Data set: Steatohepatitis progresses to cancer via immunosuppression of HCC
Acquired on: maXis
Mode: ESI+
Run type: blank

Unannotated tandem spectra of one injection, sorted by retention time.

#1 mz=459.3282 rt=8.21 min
459.328 999
344.417 141
241.911 127
304.934 118
457.279 115
270.829 95
407.026 95
357.927 92
395.901 92
345.848 83

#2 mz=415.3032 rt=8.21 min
415.302 999
223.845 127
353.416 117
313.219 102
379.872 97
372.758 82
292.331 72
353.114 72
112.923 70
136.931 70

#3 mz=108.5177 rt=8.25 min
87.005 999
86.007 260
98.017 260
95.076 89

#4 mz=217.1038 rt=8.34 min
217.104 999
135.927 306
174.959 250
133.931 220
194.959 151
151.943 146
191.933 146
213.014 138
157.118 125
175.958 112

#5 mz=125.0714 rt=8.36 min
84.959 999
115.966 742
114.024 428
105.017 357
116.971 328
102.953 314

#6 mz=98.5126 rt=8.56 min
87.004 999
97.011 622
86.006 571
96.007 357
75.018 306

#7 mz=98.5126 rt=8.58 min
87.004 999
97.011 749
96.009 670
86.991 421
88.003 302
88.868 197

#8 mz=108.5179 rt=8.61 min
96.011 999
106.015 557
87.003 457
105.012 414
98.949 342

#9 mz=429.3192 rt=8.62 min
429.319 999
125.032 150
159.947 150
242.184 145
385.261 141
366.926 136
387.232 113
404.930 113
117.011 108
189.005 108

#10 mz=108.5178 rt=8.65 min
87.006 999
96.011 464
98.016 287
78.000 248
95.011 183
99.948 111

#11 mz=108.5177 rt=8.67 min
87.005 999
95.863 301
96.009 301
85.013 290

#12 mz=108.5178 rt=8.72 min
86.007 999
84.018 432
94.013 418
96.010 418
98.016 373
